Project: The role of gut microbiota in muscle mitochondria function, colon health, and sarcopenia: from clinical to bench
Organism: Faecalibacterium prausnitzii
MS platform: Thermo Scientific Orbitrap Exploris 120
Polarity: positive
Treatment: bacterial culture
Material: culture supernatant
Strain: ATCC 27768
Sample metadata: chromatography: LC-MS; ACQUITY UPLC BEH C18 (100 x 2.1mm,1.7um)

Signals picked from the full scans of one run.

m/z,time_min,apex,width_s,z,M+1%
732.6,0.33,6.5e5,2,1,31
527.9,0.33,6.5e5,2,-,-
335.2,0.33,6.3e5,4,-,-
215.1,0.33,6.2e5,4,-,-
316.2,0.33,6.0e5,3,-,-
442.3,0.33,6.0e5,2,-,-
579.4,0.33,5.8e5,2,-,-
689.5,0.33,5.8e5,3,-,-
679.5,0.33,5.7e5,2,-,-
174.1,0.33,5.7e5,4,-,-
312.2,0.33,5.6e5,3,-,-
187.1,0.33,5.4e5,2,-,-
313.2,0.33,5.4e5,3,1,24
230.1,0.33,5.3e5,3,-,-
718.5,0.33,5.2e5,2,-,-
201.1,0.33,5.1e5,3,-,-
646.0,0.33,5.1e5,2,-,-
702.5,0.33,5.1e5,2,-,-
259.2,0.33,4.9e5,3,-,-
133.1,0.33,4.8e5,3,-,-
720.6,0.33,4.7e5,2,-,-
117.1,0.33,4.5e5,3,-,-
200.2,0.33,4.4e5,4,-,-
601.9,0.33,4.3e5,2,-,-
363.2,0.33,4.3e5,4,-,-
435.3,0.33,4.2e5,4,-,-
216.1,0.33,4.0e5,3,-,-
557.9,0.33,3.7e5,3,-,-
848.6,0.33,3.6e5,3,1,46
325.2,0.33,3.4e5,3,-,-
464.3,0.33,3.3e5,3,-,-
142.1,0.33,3.3e5,5,-,-
80.0,0.33,3.0e5,5,-,-
360.2,0.33,3.0e5,5,-,-
672.5,0.33,3.0e5,3,-,-
286.1,0.33,2.9e5,3,-,-
254.2,0.33,2.9e5,4,-,-
480.4,0.33,2.9e5,3,-,-
524.4,0.33,2.7e5,3,-,-
329.2,0.33,2.7e5,4,-,-
271.2,0.33,2.7e5,4,-,-
697.5,0.33,2.6e5,3,-,-
851.7,0.33,2.6e5,3,-,-
584.5,0.33,2.6e5,4,-,-
832.7,0.33,2.6e5,5,-,-
628.5,0.33,2.5e5,3,-,-
232.1,0.33,2.4e5,3,-,-
299.2,0.33,2.3e5,5,-,-
167.1,0.34,3.1e6,7,-,-
343.1,0.34,2.9e6,2,1,14
223.2,0.34,2.3e6,3,-,-
124.1,0.34,2.0e6,2,-,-
229.1,0.34,1.7e6,3,-,-
394.3,0.34,1.5e6,5,-,-
194.1,0.34,1.1e6,4,-,-
287.2,0.34,1.0e6,3,-,-
240.1,0.34,9.8e5,3,-,-
199.1,0.34,8.4e5,3,-,-
407.2,0.34,7.1e5,5,-,-
359.1,0.34,4.9e5,2,-,-
256.1,0.34,4.7e5,4,-,-
735.5,0.34,3.7e5,3,-,-
248.1,0.34,2.8e5,5,-,-
487.3,0.34,2.3e5,4,-,-
321.2,0.35,2.3e6,3,-,-
303.1,0.35,1.6e6,3,1,26
204.1,0.35,6.6e5,3,-,-
430.2,0.35,2.5e5,4,-,-
924.3,0.41,2.7e5,5,-,-
909.3,0.41,2.3e5,7,1,60
183.1,0.42,3.0e6,3,-,-
162.1,0.42,1.9e6,3,-,-
909.7,0.42,2.9e5,9,-,-
89.0,0.42,2.3e5,3,-,-
692.5,0.42,2.2e5,3,-,-
165.1,0.43,2.8e6,5,-,-
151.1,0.43,2.6e6,3,-,-
104.1,0.43,1.5e6,3,-,-
342.2,0.43,1.2e6,3,-,-
114.1,0.43,1.2e6,3,-,-
210.1,0.43,1.0e6,4,-,-
281.2,0.43,1.0e6,3,-,-
316.2,0.43,5.7e5,5,-,-
924.0,0.43,2.2e5,5,-,-
208.1,0.44,3.5e6,3,-,-
229.1,0.44,2.5e6,3,-,-
305.2,0.44,2.0e6,3,-,-
217.1,0.44,1.4e6,3,-,-
152.1,0.44,1.3e6,3,-,-
166.1,0.44,1.0e6,11,-,-
95.1,0.44,9.8e5,3,-,-
136.1,0.44,7.3e5,5,-,-
231.1,0.44,6.8e5,5,-,-
203.1,0.44,6.1e5,3,-,-
135.1,0.44,4.5e5,4,-,-
232.1,0.44,4.4e5,3,-,-
505.4,0.44,4.3e5,2,-,-
271.1,0.44,3.6e5,3,-,-
1156.9,0.44,2.2e5,5,1,62
157.1,0.45,2.5e6,3,-,-
240.1,0.45,2.4e6,3,-,-
593.4,0.45,1.9e6,2,-,-
235.1,0.45,1.9e6,3,-,-
251.2,0.45,1.6e6,3,-,-
130.1,0.45,1.5e6,5,-,-
215.1,0.45,1.5e6,3,-,-
84.1,0.45,1.2e6,3,-,-
138.1,0.45,1.1e6,4,-,-
256.1,0.45,9.0e5,2,-,-
190.1,0.45,7.8e5,3,-,-
142.1,0.45,7.7e5,4,-,-
267.2,0.45,7.5e5,3,-,-
90.1,0.45,7.2e5,5,-,-
266.2,0.45,6.8e5,3,-,-
330.3,0.45,6.2e5,3,-,-
288.3,0.45,6.1e5,2,-,-
334.2,0.45,5.7e5,3,-,-
201.1,0.45,5.7e5,3,-,-
388.2,0.45,4.0e5,5,-,-
325.2,0.45,3.5e5,6,-,-
299.2,0.45,3.1e5,4,-,-
528.4,0.45,2.2e5,4,-,-
163.1,0.46,2.8e6,5,-,-
209.1,0.46,2.5e6,3,-,-
311.1,0.46,2.3e6,3,1,24
226.1,0.46,2.1e6,3,-,-
318.1,0.46,2.1e6,3,-,-
637.5,0.46,1.8e6,2,-,-
615.5,0.46,1.8e6,2,-,-
196.1,0.46,1.4e6,5,-,-
120.1,0.46,9.8e5,4,-,-
237.1,0.46,8.8e5,4,-,-
269.1,0.46,8.5e5,3,-,-
247.1,0.46,7.8e5,5,-,-
224.1,0.46,7.5e5,13,-,-
243.1,0.46,7.1e5,3,-,-
850.7,0.46,6.1e5,5,1,45
248.1,0.46,5.7e5,3,-,-
121.1,0.46,5.2e5,3,-,-
317.2,0.46,4.1e5,3,-,-
848.6,0.46,2.7e5,5,-,-
410.2,0.46,2.2e5,3,-,-
343.1,0.47,2.2e6,3,-,-
394.2,0.47,1.6e6,4,1,25
659.5,0.47,1.3e6,3,-,-
277.2,0.47,1.1e6,3,1,17
359.1,0.47,5.8e5,4,-,-
112.1,0.47,5.7e5,4,-,-
122.1,0.47,4.5e5,5,-,-
115.0,0.48,3.3e6,3,-,-
681.5,0.48,9.4e5,3,-,-
332.2,0.48,8.5e5,3,-,-
366.2,0.48,7.5e5,3,-,-
682.0,0.48,7.4e5,3,-,-
230.1,0.48,7.2e5,5,-,-
667.5,0.48,6.5e5,2,-,-
137.1,0.48,5.4e5,5,-,-
242.2,0.48,5.1e5,5,-,-
264.1,0.48,3.7e5,5,-,-
258.1,0.49,2.7e6,3,-,-
228.1,0.49,2.6e6,3,-,-
521.2,0.49,1.6e6,3,1,32
188.1,0.49,1.1e6,3,-,-
703.5,0.49,7.9e5,3,-,-
327.2,0.49,6.8e5,3,-,-
725.5,0.49,5.9e5,3,-,-
690.0,0.49,3.8e5,2,-,-
377.2,0.49,3.7e5,7,-,-
295.1,0.49,3.6e5,5,-,-
689.5,0.49,3.6e5,2,-,-
296.2,0.51,2.3e6,4,1,15
214.1,0.51,2.1e6,3,-,-
279.1,0.51,1.9e6,3,-,-
272.1,0.51,9.6e5,3,-,-
244.2,0.51,9.6e5,4,-,-
726.0,0.51,4.9e5,3,-,-
328.1,0.51,3.5e5,3,-,-
711.5,0.51,3.1e5,2,-,-
352.2,0.51,2.2e5,5,-,-
186.1,0.52,1.7e6,3,-,-
151.1,0.52,8.8e5,8,-,-
747.5,0.52,4.7e5,3,-,-
748.0,0.52,3.0e5,3,-,-
174.1,0.53,3.2e6,5,-,-
107.1,0.53,6.5e5,5,-,-
189.1,0.53,5.6e5,9,-,-
256.2,0.53,4.5e5,4,-,-
236.1,0.53,4.1e5,5,-,-
769.5,0.53,2.5e5,5,-,-
108.0,0.54,2.2e6,4,-,-
161.1,0.54,9.5e5,3,-,-
439.3,0.54,4.5e5,3,-,-
313.2,0.54,3.9e5,3,-,-
356.2,0.54,2.5e5,5,-,-
288.1,0.55,2.4e6,3,1,16
511.3,0.55,2.3e6,4,1,29
300.2,0.55,2.0e6,3,-,-
155.1,0.55,1.8e6,7,-,-
283.2,0.55,1.7e6,3,-,-
290.3,0.55,1.1e6,5,-,-
